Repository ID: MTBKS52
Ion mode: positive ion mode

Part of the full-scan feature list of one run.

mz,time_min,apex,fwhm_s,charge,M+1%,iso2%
112.085,13.51,5.4e0,3,-,-,-
466.272,13.52,2.5e1,10,-,-,-
256.923,13.52,1.4e1,6,-,-,-
484.270,13.52,1.3e1,5,-,-,-
505.248,13.54,3.5e1,6,-,-,-
178.989,13.54,8.1e0,4,-,-,-
540.188,13.55,1.6e1,3,-,-,-
117.963,13.56,1.4e1,3,-,-,-
114.019,13.56,9.6e0,4,-,-,-
110.974,13.56,8.1e0,3,-,-,-
141.983,13.56,3.8e1,5,-,-,-
165.991,13.56,1.9e1,5,-,-,-
137.964,13.56,1.1e1,10,-,-,-
302.982,13.58,2.4e1,6,-,-,-
417.235,13.58,1.9e1,8,-,-,-
100.958,13.58,6.7e0,6,-,-,-
112.259,13.58,4.5e0,4,-,-,-
185.990,13.59,7.0e0,7,-,-,-
270.099,13.60,2.5e1,7,-,-,-
101.072,13.60,2.4e1,13,-,-,-
111.981,13.60,9.0e0,5,-,-,-
293.879,13.60,6.1e0,3,-,-,-
140.996,13.61,3.7e1,21,-,-,-
145.960,13.61,2.2e1,4,-,-,-
639.137,13.61,1.0e1,4,-,-,-
113.015,13.61,3.5e1,33,-,-,-
110.020,13.61,1.9e1,5,-,-,-
117.957,13.61,1.0e1,7,-,-,-
196.001,13.61,6.1e0,4,-,-,-
141.957,13.62,2.2e1,6,-,-,-
540.211,13.62,1.2e1,5,-,-,-
377.339,13.62,7.0e0,4,-,-,-
142.991,13.63,2.0e1,5,-,-,-
274.860,13.63,6.1e0,4,-,-,-
115.963,13.64,2.5e1,4,-,-,-
101.511,13.65,1.2e1,4,-,-,-
141.984,13.66,4.2e1,10,-,-,-
182.969,13.66,3.1e1,12,-,-,-
541.189,13.66,2.5e1,3,-,-,-
241.893,13.66,1.8e1,5,-,-,-
834.607,13.66,9.1e0,7,-,-,-
452.388,13.66,7.1e0,4,-,-,-
187.982,13.67,1.0e1,3,-,-,-
113.963,13.67,2.0e1,21,-,-,-
541.181,13.67,1.8e1,4,-,-,-
270.097,13.68,2.9e1,6,-,-,-
183.966,13.68,9.1e0,7,-,-,-
182.189,13.68,8.1e0,4,-,-,-
128.957,13.68,8.1e0,4,-,-,-
312.265,13.69,4.3e1,9,-,-,-
466.262,13.69,2.2e1,5,-,-,-
284.918,13.69,1.9e1,6,-,-,-
483.269,13.70,3.8e1,7,-,-,-
271.100,13.70,1.3e1,6,-,-,-
685.123,13.70,6.2e0,7,-,-,-
680.129,13.70,6.1e0,6,-,-,-
102.128,13.71,1.0e1,7,-,-,-
286.920,13.71,8.1e0,4,-,-,-
143.960,13.72,4.5e1,5,-,-,-
505.261,13.72,3.5e1,6,-,-,-
161.978,13.72,5.1e0,7,-,-,-
247.877,13.72,5.1e0,4,-,-,-
223.989,13.72,2.5e1,7,-,-,-
110.520,13.72,6.9e0,7,-,-,-
312.259,13.73,4.1e1,7,-,-,-
243.889,13.73,3.4e1,10,-,-,-
245.883,13.73,2.0e1,2,-,-,-
537.194,13.73,1.5e1,3,-,-,-
110.953,13.74,4.4e0,3,-,-,-
290.612,13.75,1.9e1,4,-,-,-
165.990,13.76,1.8e1,5,-,-,-
578.194,13.76,1.1e1,4,-,-,-
124.964,13.76,7.1e0,6,-,-,-
115.965,13.77,2.8e1,8,-,-,-
408.367,13.77,1.2e1,4,-,-,-
746.568,13.77,9.1e0,4,-,-,-
101.069,13.78,2.3e1,5,-,-,-
241.892,13.78,1.8e1,4,-,-,-
113.969,13.78,1.8e1,7,-,-,-
100.952,13.79,8.1e0,7,-,-,-
223.993,13.80,2.5e1,7,-,-,-
466.281,13.80,1.6e1,2,-,-,-
141.964,13.81,3.2e1,6,-,-,-
161.973,13.81,9.1e0,6,-,-,-
243.892,13.82,3.8e1,5,-,-,-
114.015,13.82,1.1e1,12,-,-,-
101.966,13.82,8.1e0,3,-,-,-
167.987,13.82,5.6e0,3,-,-,-
145.956,13.83,2.8e1,31,-,-,-
147.947,13.83,5.1e0,5,-,-,-
114.070,13.83,5.1e0,5,-,-,-
182.965,13.83,3.3e1,6,-,-,-
100.015,13.83,1.6e1,7,-,-,-
109.522,13.83,5.1e0,5,-,-,-
101.014,13.84,7.1e0,4,-,-,-
140.996,13.85,4.2e1,10,-,-,-
417.234,13.85,9.1e0,4,-,-,-
702.519,13.86,9.1e0,3,-,-,-
284.914,13.87,2.3e1,7,-,-,-
482.407,13.87,7.9e0,4,-,-,-
796.553,13.87,5.1e0,4,-,-,-
632.601,13.87,4.1e0,5,-,-,-
130.968,13.88,7.1e0,5,-,-,-
112.113,13.88,4.4e0,5,-,-,-
158.966,13.89,2.7e1,6,-,-,-
140.991,13.90,4.2e1,4,-,-,-
100.011,13.91,1.7e1,5,-,-,-
101.009,13.91,1.3e1,6,-,-,-
154.962,13.91,1.0e1,5,-,-,-
377.334,13.91,7.1e0,4,-,-,-
156.990,13.92,9.1e0,6,-,-,-
114.011,13.92,8.1e0,10,-,-,-
337.281,13.93,1.3e1,4,-,-,-
158.962,13.94,2.6e1,4,-,-,-
223.990,13.94,2.5e1,4,-,-,-
142.995,13.94,2.5e1,4,-,-,-
102.127,13.94,8.1e0,5,-,-,-
141.958,13.95,2.5e1,3,-,-,-
102.092,13.95,7.1e0,5,-,-,-
140.997,13.97,4.1e1,5,-,-,-
141.989,13.97,2.9e1,8,-,-,-
140.954,13.98,1.2e1,8,-,-,-
590.571,13.98,5.1e0,4,-,-,-
113.015,13.99,3.8e1,11,-,-,-
117.963,13.99,1.6e1,4,-,-,-
658.500,13.99,1.5e1,5,-,-,-
102.129,14.00,9.5e0,3,-,-,-
258.898,14.00,9.1e0,6,-,-,-
102.506,14.01,7.1e0,4,-,-,-
619.425,14.01,5.1e0,7,-,-,-
795.539,14.03,1.1e1,7,-,-,-
145.960,14.05,2.3e1,4,-,-,-
158.963,14.05,2.2e1,6,-,-,-
258.910,14.05,8.1e0,5,-,-,-
110.019,14.05,2.3e1,32,-,-,-
443.333,14.05,1.0e1,5,-,-,-
606.575,14.05,5.1e0,5,-,-,-
483.279,14.06,2.3e1,3,-,-,-
482.404,14.06,1.4e1,4,-,-,-
101.010,14.06,1.1e1,4,-,-,-
613.209,14.06,9.1e0,3,-,-,-
125.971,14.06,7.1e0,5,-,-,-
154.967,14.07,1.4e1,5,-,-,-
245.884,14.08,1.9e1,6,-,-,-
703.554,14.08,7.1e0,5,-,-,-
506.267,14.09,1.6e1,6,-,-,-
927.232,14.09,7.1e0,4,-,-,-
566.572,14.10,7.1e0,3,-,-,-
279.235,14.11,2.4e1,6,-,-,-
290.615,14.11,1.7e1,5,-,-,-
746.558,14.11,1.4e1,7,-,-,-
575.413,14.11,1.2e1,4,-,-,-
156.996,14.11,1.0e1,3,-,-,-
408.370,14.11,9.1e0,6,-,-,-
541.192,14.11,2.4e1,4,-,-,-
438.386,14.11,8.1e0,3,-,-,-
130.968,14.11,4.1e0,4,-,-,-
100.011,14.12,2.4e1,15,-,-,-
703.554,14.12,7.1e0,5,-,-,-
417.238,14.12,5.5e0,4,-,-,-
113.971,14.13,1.1e1,5,-,-,-
422.381,14.14,1.4e1,7,-,-,-
144.986,14.14,1.3e1,4,-,-,-
115.964,14.15,2.5e1,4,-,-,-
399.321,14.15,1.0e1,5,-,-,-
391.313,14.15,7.1e0,5,-,-,-
540.205,14.16,2.1e1,4,-,-,-
243.886,14.16,4.1e1,11,-,-,-
272.097,14.16,8.1e0,5,-,-,-
715.189,14.16,8.1e0,7,-,-,-
149.023,14.17,8.0e0,6,-,-,-
124.962,14.20,6.1e0,3,-,-,-
243.889,14.21,4.6e1,8,-,-,-
685.123,14.21,1.4e1,5,-,-,-
716.568,14.21,5.1e0,2,-,-,-
483.270,14.22,2.8e1,5,-,-,-
241.880,14.22,2.4e1,5,-,-,-
223.994,14.22,2.2e1,7,-,-,-
125.969,14.22,5.1e0,7,-,-,-
111.965,14.22,5.1e0,4,-,-,-
215.898,14.22,5.1e0,5,-,-,-
142.994,14.22,2.1e1,5,-,-,-
506.257,14.22,1.8e1,8,-,-,-
101.011,14.22,1.2e1,6,-,-,-
269.088,14.22,9.4e0,5,-,-,-
580.585,14.22,8.1e0,5,-,-,-
188.979,14.23,1.0e1,5,-,-,-
113.962,14.24,1.6e1,4,-,-,-
241.884,14.25,1.7e1,5,-,-,-
138.972,14.25,1.2e1,3,-,-,-
313.908,14.25,1.2e1,6,-,-,-
526.426,14.26,1.3e1,4,-,-,-
101.505,14.26,1.2e1,4,-,-,-
140.955,14.26,9.4e0,5,-,-,-
161.970,14.26,5.1e0,5,-,-,-
271.092,14.27,2.2e1,6,-,-,-
102.125,14.27,9.2e0,5,-,-,-
125.969,14.27,5.1e0,7,-,-,-
1023.486,14.28,6.1e0,3,-,-,-
284.911,14.29,1.7e1,5,-,-,-
